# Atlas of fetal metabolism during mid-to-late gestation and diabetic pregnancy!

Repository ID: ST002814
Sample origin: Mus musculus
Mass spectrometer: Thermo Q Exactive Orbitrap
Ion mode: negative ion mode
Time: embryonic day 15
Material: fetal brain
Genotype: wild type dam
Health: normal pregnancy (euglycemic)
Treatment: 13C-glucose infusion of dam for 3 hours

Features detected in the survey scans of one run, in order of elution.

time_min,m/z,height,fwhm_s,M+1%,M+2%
11.85,234.932,1.0e4,46,-,-
11.91,122.966,1.3e5,86,-,-
11.91,232.924,9.1e4,66,-,-
11.91,173.956,8.8e4,66,-,-
11.91,174.954,5.8e4,66,-,-
11.91,250.036,5.1e4,83,-,-
11.91,166.956,3.7e4,93,-,-
11.91,273.883,3.2e4,38,-,-
11.91,298.913,2.9e4,73,-,-
11.91,290.893,2.7e4,34,-,-
11.91,345.127,1.9e4,28,-,-
11.91,290.029,1.6e4,66,-,-
11.91,233.923,1.5e4,56,-,-
11.91,153.066,1.5e4,21,-,-
11.91,200.941,1.1e4,73,-,-
11.91,171.959,1.0e4,56,-,-
11.91,194.833,1.0e4,24,-,-
11.97,195.905,1.9e5,38,8,-
11.97,154.946,1.1e5,63,-,-
11.97,183.028,1.0e5,74,-,-
11.97,95.004,2.1e4,141,-,-
11.97,116.961,1.5e4,34,-,-
11.97,274.880,1.3e4,38,-,-
11.97,215.046,1.1e4,70,-,-
12.03,272.883,1.4e5,41,-,-
12.03,192.910,6.2e4,38,-,-
12.03,306.166,5.0e4,24,-,-
12.03,287.038,4.0e4,20,-,-
12.03,309.052,3.9e4,24,-,-
12.03,265.045,3.2e4,24,-,-
12.03,351.009,2.4e4,20,-,-
12.03,343.062,2.1e4,24,-,-
12.03,305.036,1.8e4,20,-,-
12.03,261.079,1.3e4,17,-,-
12.03,137.034,1.2e4,327,-,-
12.03,245.078,1.1e4,13,-,-
12.03,197.957,1.1e4,90,-,-
12.03,396.165,1.0e4,17,-,-
12.09,265.056,2.1e5,17,6,-
12.09,154.061,1.6e5,20,-,-
12.09,219.065,1.4e5,23,-,-
12.09,118.050,8.1e4,20,-,-
12.09,145.050,7.7e4,17,-,-
12.09,145.115,7.1e4,17,-,-
12.09,371.175,6.7e4,17,-,-
12.09,243.080,6.3e4,23,-,-
12.09,285.037,6.2e4,27,-,-
12.09,291.054,6.1e4,20,-,-
12.09,241.085,5.9e4,13,-,-
12.09,114.933,5.4e4,34,-,-
12.09,269.060,4.1e4,20,-,-
12.09,411.149,4.0e4,14,-,-
12.09,143.914,3.8e4,95,-,-
12.09,419.149,3.6e4,14,-,-
12.09,118.925,3.5e4,37,-,-
12.09,397.040,3.1e4,13,-,-
12.09,244.166,2.9e4,20,-,-
12.09,453.124,2.9e4,17,-,-
12.09,267.036,2.4e4,17,-,-
12.09,184.952,2.2e4,42,-,-
12.09,281.030,2.2e4,13,-,-
12.09,690.057,2.1e4,17,-,-
12.09,252.081,2.0e4,13,-,-
12.09,281.022,2.0e4,23,-,-
12.09,357.026,1.7e4,17,-,-
12.09,188.092,1.5e4,20,-,-
12.09,433.130,1.5e4,13,-,-
12.09,277.056,1.5e4,20,-,-
12.09,385.015,1.5e4,13,-,-
12.09,235.120,1.4e4,27,-,-
12.09,174.961,1.4e4,45,-,-
12.09,233.102,1.2e4,66,-,-
12.09,455.125,1.2e4,13,-,-
12.09,145.013,1.1e4,73,-,-
12.09,240.143,1.1e4,59,-,-
12.09,213.185,1.0e4,68,-,-
12.14,203.088,2.0e5,23,11,13
12.14,331.183,1.5e5,17,22,12
12.14,170.996,1.4e5,80,-,-
12.14,229.080,1.4e5,20,-,-
12.14,117.927,1.4e5,34,-,-
12.14,115.919,9.1e4,20,-,-
12.14,251.062,7.9e4,17,-,-
12.14,347.160,6.9e4,17,-,-
12.14,245.023,6.8e4,17,-,-
12.14,146.094,6.0e4,14,-,-
12.14,269.072,5.8e4,17,-,-
12.14,353.177,4.9e4,17,-,-
12.14,433.143,4.8e4,13,-,-
12.14,212.088,4.7e4,23,-,-
12.14,413.131,4.4e4,17,-,-
12.14,223.087,4.4e4,23,-,-
12.14,356.186,4.3e4,17,-,-
12.14,293.175,3.6e4,76,-,-
12.14,334.141,3.4e4,17,-,-
12.14,123.945,3.4e4,43,-,-
12.14,351.182,3.4e4,17,-,-
12.14,340.183,3.0e4,17,-,-
12.14,100.932,2.7e4,17,-,-
12.14,243.074,2.4e4,14,-,-
12.14,156.065,2.4e4,267,-,-
12.14,245.054,2.3e4,17,-,-
12.14,397.167,2.2e4,17,-,-
12.14,201.032,2.1e4,14,-,-
12.14,199.069,1.5e4,17,-,-
12.14,226.108,1.5e4,147,-,-
12.14,99.924,1.4e4,40,-,-
12.14,116.894,1.3e4,27,-,-
12.14,99.007,1.2e4,147,-,-
12.14,143.081,1.1e4,13,-,-
12.14,116.913,1.1e4,20,-,-
12.19,145.143,7.4e4,17,-,-
12.19,196.902,5.0e4,31,-,-
12.19,145.052,3.6e4,14,-,-
12.19,457.019,3.0e4,17,-,-
12.19,238.108,3.0e4,196,-,-
12.19,381.202,3.0e4,37,-,-
12.19,110.021,2.6e4,30,-,-
12.19,345.059,2.3e4,17,-,-
12.19,336.898,2.1e4,86,-,-
12.19,170.081,1.9e4,371,-,-
12.19,138.986,1.5e4,260,-,-
12.19,194.977,1.2e4,34,-,-
12.19,316.889,1.2e4,31,-,-
12.19,379.042,1.1e4,14,-,-
12.25,94.992,1.1e5,61,-,-
12.25,488.136,1.1e5,16,31,-
12.25,111.007,9.7e4,13,-,-
12.25,510.115,7.4e4,13,-,-
12.25,504.114,5.6e4,16,-,-
12.25,526.095,4.3e4,20,-,-
12.25,462.003,4.0e4,13,-,-
12.25,461.988,4.0e4,30,-,-
12.25,510.131,3.0e4,13,-,-
12.25,575.112,1.6e4,30,-,-
12.25,199.097,1.3e4,190,-,-
12.25,477.966,1.3e4,23,-,-
12.25,80.010,1.2e4,147,-,-
12.25,174.039,1.1e4,80,-,-
12.30,440.020,1.1e5,33,-,-
12.30,358.018,9.8e4,27,-,-
12.30,440.007,7.2e4,30,-,-
12.30,490.124,6.3e4,16,-,-
12.30,553.131,3.4e4,30,-,-
12.30,723.042,3.0e4,16,-,-
12.30,187.096,1.7e4,137,-,-
12.30,294.993,1.7e4,16,-,-
12.30,172.024,1.6e4,47,-,-
12.30,209.008,1.5e4,16,-,-
12.30,226.953,1.3e4,287,-,-
12.30,455.984,1.3e4,23,-,-
12.30,127.075,1.2e4,371,-,-
12.36,111.007,2.2e5,17,16,-
12.36,324.075,1.7e5,20,-,-
12.36,685.094,1.5e5,23,24,-
12.36,137.531,1.4e5,20,-,-
12.36,284.040,1.1e5,16,-,-
12.36,182.898,1.1e5,23,-,-
12.36,679.079,1.1e5,20,27,-
12.36,195.032,9.6e4,30,-,-
12.36,182.971,8.3e4,591,-,-
12.36,701.061,7.0e4,20,-,-
12.36,173.008,6.0e4,23,-,-
12.36,150.521,4.7e4,20,-,-
12.36,326.082,4.4e4,20,-,-
12.36,417.992,4.1e4,17,-,-
12.36,184.893,3.7e4,40,-,-
12.36,761.086,3.7e4,16,-,-
12.36,73.680,3.5e4,13,-,-
12.36,182.930,3.4e4,30,-,-
12.36,86.023,3.0e4,16,-,-
12.36,521.546,2.4e4,16,-,-
12.36,75.513,2.2e4,20,-,-
12.36,874.198,1.8e4,20,-,-
12.36,193.107,1.7e4,405,-,-
12.36,73.679,1.4e4,13,-,-
12.36,236.173,1.4e4,227,-,-
12.36,118.903,1.2e4,123,-,-
12.41,146.044,2.2e5,20,-,-
12.41,984.180,1.3e5,13,34,-
12.41,502.012,1.3e5,20,25,-
12.41,358.008,1.3e5,26,18,-
12.41,172.060,1.3e5,20,-,-
12.41,80.016,1.2e5,20,-,-
12.41,71.238,1.1e5,13,-,-
12.41,320.036,1.0e5,13,-,-
12.41,380.028,9.7e4,20,-,-
12.41,196.060,8.9e4,20,-,-
12.41,320.092,8.7e4,20,-,-
12.41,182.955,8.2e4,106,-,-
12.41,531.149,8.0e4,27,30,-
12.41,398.038,7.6e4,20,-,-
12.41,325.079,7.4e4,20,-,-
12.41,423.038,6.5e4,20,-,-
12.41,302.033,5.8e4,20,-,-
12.41,301.991,5.3e4,20,-,-
12.41,665.091,5.1e4,16,-,-
12.41,362.030,4.4e4,23,-,-
12.41,707.071,4.4e4,23,-,-
12.41,105.934,3.3e4,307,-,-
